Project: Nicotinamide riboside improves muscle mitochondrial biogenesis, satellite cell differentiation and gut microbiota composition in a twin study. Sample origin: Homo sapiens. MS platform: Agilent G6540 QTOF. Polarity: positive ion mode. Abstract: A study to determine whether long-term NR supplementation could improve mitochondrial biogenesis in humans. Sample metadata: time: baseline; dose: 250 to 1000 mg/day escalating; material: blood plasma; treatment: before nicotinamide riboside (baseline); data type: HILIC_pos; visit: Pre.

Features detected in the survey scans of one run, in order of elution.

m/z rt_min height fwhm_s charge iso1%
1028.526 0.55 1.9e3 2 - -
339.189 0.55 1.8e3 4 - -
257.223 0.55 1.5e3 4 - -
1012.496 0.55 1.4e3 7 - -
128.107 0.55 1.4e3 3 - -
926.458 0.55 1.3e3 4 1 61
1158.590 0.55 1.3e3 5 - -
754.384 0.55 1.2e3 4 - -
970.481 0.55 1.1e3 3 - -
1100.550 0.55 1.1e3 3 - -
1056.521 0.55 1.0e3 4 - -
850.541 0.55 7.8e2 4 - -
1272.619 0.55 7.7e2 4 - -
565.566 0.55 7.6e2 10 - -
710.206 0.55 5.9e2 7 - -
278.191 0.56 1.9e3 2 - -
239.080 0.56 1.9e3 2 - -
530.280 0.56 1.4e3 6 - -
162.128 0.56 1.4e3 11 - -
170.120 0.56 1.3e3 7 - -
282.279 0.56 1.3e3 10 - -
1144.570 0.56 1.2e3 3 - -
642.331 0.56 9.8e2 3 - -
557.445 0.56 9.8e2 10 - -
986.510 0.56 8.1e2 2 - -
854.432 0.56 8.0e2 5 - -
266.224 0.57 9.0e2 7 - -
1288.646 0.57 7.8e2 2 - -
309.299 0.57 6.5e2 4 - -
351.217 0.58 1.3e3 8 - -
239.146 0.58 9.6e2 9 - -
409.372 0.58 9.3e2 10 - -
737.361 0.58 8.6e2 3 - -
688.522 0.58 6.4e2 5 - -
869.442 0.58 5.8e2 4 - -
97.065 0.59 1.9e3 2 - -
1418.716 0.59 4.4e2 2 - -
582.247 0.60 2.0e3 2 - -
155.118 0.60 1.4e3 4 - -
451.425 0.60 1.2e3 4 - -
581.240 0.60 1.1e3 3 - -
129.103 0.60 9.2e2 9 - -
180.175 0.60 8.5e2 2 - -
243.135 0.60 6.2e2 4 - -
659.516 0.60 4.8e2 5 - -
182.190 0.61 1.9e3 3 - -
285.124 0.61 1.3e3 3 - -
201.161 0.61 1.1e3 2 - -
176.143 0.61 8.3e2 6 - -
401.230 0.61 7.5e2 3 - -
153.137 0.61 5.3e2 6 - -
185.164 0.61 3.8e2 5 - -
699.405 0.62 1.2e3 2 - -
428.377 0.62 1.1e3 6 - -
322.284 0.62 9.4e2 10 - -
243.132 0.62 9.1e2 4 - -
122.054 0.62 6.7e2 6 - -
560.468 0.62 6.6e2 4 - -
538.536 0.62 6.3e2 4 - -
137.071 0.62 5.5e2 3 - -
366.371 0.62 5.3e2 5 - -
324.137 0.63 1.8e3 4 - -
226.159 0.63 1.6e3 13 - -
647.235 0.63 1.5e3 6 - -
182.155 0.63 1.3e3 4 - -
237.233 0.63 7.0e2 8 - -
351.329 0.63 6.5e2 8 - -
319.284 0.63 5.5e2 4 - -
585.475 0.63 5.1e2 7 - -
902.697 0.64 2.0e3 2 - -
105.953 0.64 1.5e3 4 - -
123.116 0.64 1.3e3 3 - -
428.338 0.64 1.2e3 9 - -
114.056 0.64 1.1e3 11 - -
601.263 0.64 1.1e3 2 - -
316.320 0.64 1.1e3 4 - -
178.159 0.64 1.0e3 4 - -
649.249 0.64 7.1e2 7 - -
157.134 0.64 6.5e2 3 - -
334.304 0.64 4.9e2 3 - -
256.170 0.64 4.5e2 2 - -
289.293 0.64 4.2e2 6 - -
226.216 0.65 2.0e3 3 - -
169.097 0.65 1.8e3 2 - -
285.298 0.65 1.4e3 3 - -
599.252 0.65 1.4e3 4 1 52
709.280 0.65 1.3e3 3 - -
195.149 0.65 1.1e3 6 - -
206.190 0.65 5.4e2 6 - -
841.641 0.67 1.3e3 2 - -
454.389 0.68 1.9e3 2 - -
717.563 0.69 1.7e3 4 - -
166.063 0.69 1.5e3 2 - -
322.180 0.70 1.5e3 4 - -
496.338 0.70 6.9e2 4 - -
476.307 0.71 2.0e3 2 - -
1581.136 0.71 1.7e3 2 1 155
422.326 0.71 1.5e3 3 - -
850.594 0.71 1.4e3 4 1 49
133.086 0.71 8.0e2 2 - -
1511.116 0.72 1.8e3 4 - -
1340.815 0.72 1.7e3 2 - -
89.060 0.72 7.3e2 7 - -
1392.846 0.73 2.2e3 2 - -
848.561 0.73 2.1e3 3 1 29
1482.086 0.73 1.7e3 2 1 62
810.528 0.73 1.6e3 4 - -
837.546 0.73 1.4e3 5 - -
738.542 0.73 1.1e3 2 1 48
196.170 0.73 1.0e3 4 - -
845.603 0.73 8.1e2 5 - -
884.595 0.73 6.2e2 6 - -
172.134 0.74 2.1e3 3 - -
100.076 0.74 9.7e2 4 - -
867.594 0.74 8.7e2 2 - -
139.123 0.75 1.8e3 15 - -
822.627 0.75 1.6e3 5 - -
1522.089 0.75 1.5e3 4 1 98
658.509 0.75 1.2e3 21 - -
702.535 0.75 1.0e3 9 - -
181.134 0.75 9.2e2 7 - -
864.569 0.75 8.8e2 2 - -
381.340 0.75 7.7e2 6 - -
239.083 0.75 4.9e2 6 - -
700.527 0.76 1.9e3 4 1 61
829.545 0.76 1.7e3 6 - -
852.539 0.76 9.8e2 12 1 71
1498.088 0.76 9.1e2 4 1 63
513.419 0.76 8.9e2 10 - -
214.182 0.76 5.7e2 7 - -
316.321 0.76 4.0e2 5 - -
676.454 0.77 1.9e3 2 - -
882.577 0.77 1.5e3 6 1 43
738.509 0.77 1.3e3 3 - -
150.128 0.77 1.2e3 5 - -
844.532 0.77 1.1e3 9 - -
874.576 0.77 9.6e2 4 1 74
872.561 0.77 9.5e2 16 - -
862.546 0.77 8.7e2 4 - -
412.306 0.77 7.1e2 3 - -
213.100 0.77 6.7e2 9 - -
533.442 0.77 5.9e2 7 - -
515.413 0.78 1.6e3 12 1 48
441.790 0.78 1.6e3 5 2 69
688.456 0.78 1.2e3 2 - -
154.159 0.78 7.4e2 5 - -
168.065 0.78 5.4e2 5 - -
710.206 0.78 5.3e2 16 - -
649.249 0.78 4.6e2 12 - -
226.160 0.79 1.8e3 42 - -
177.103 0.79 1.2e3 5 - -
847.550 0.79 1.1e3 12 - -
230.175 0.79 9.9e2 5 - -
109.076 0.79 6.4e2 15 - -
824.649 0.79 5.1e2 3 - -
288.290 0.80 1.9e3 12 1 27
532.439 0.80 1.6e3 13 - -
332.263 0.80 1.1e3 4 - -
266.223 0.80 1.0e3 6 - -
186.186 0.80 8.4e2 5 - -
195.187 0.80 8.3e2 6 - -
193.142 0.80 7.3e2 36 - -
416.352 0.80 7.2e2 3 - -
599.250 0.80 7.0e2 10 - -
617.260 0.80 6.7e2 8 - -
325.195 0.80 4.9e2 4 - -
212.144 0.81 1.5e3 20 - -
226.179 0.81 1.1e3 5 - -
425.368 0.81 1.0e3 6 - -
616.252 0.81 9.5e2 4 - -
722.516 0.81 8.6e2 7 1 64
262.254 0.81 6.4e2 7 - -
372.272 0.81 5.0e2 4 - -
665.246 0.81 5.0e2 9 - -
347.316 0.81 4.8e2 5 - -
244.191 0.82 1.9e3 10 - -
636.424 0.82 1.3e3 6 - -
257.176 0.82 1.0e3 4 - -
282.279 0.82 9.6e2 17 - -
285.298 0.82 9.0e2 17 - -
199.180 0.82 6.2e2 10 - -
237.234 0.82 5.5e2 6 - -
171.151 0.82 5.3e2 9 - -
585.475 0.82 5.2e2 24 - -
923.013 0.84 2.0e3 22 1 22
146.061 0.84 1.9e3 3 - -
386.290 0.84 1.7e3 4 - -
145.985 0.84 9.0e2 10 - -
229.198 0.84 8.0e2 7 - -
128.071 0.84 6.7e2 10 - -
154.122 0.84 6.6e2 5 - -
228.231 0.84 5.7e2 7 - -
821.627 0.84 5.4e2 6 - -
490.352 0.85 1.6e3 5 1 35
682.366 0.85 1.1e3 4 - -
143.118 0.85 1.0e3 12 - -
788.539 0.85 7.1e2 6 - -
319.130 0.85 7.1e2 4 - -
195.149 0.85 6.9e2 13 - -
762.505 0.85 5.5e2 4 - -
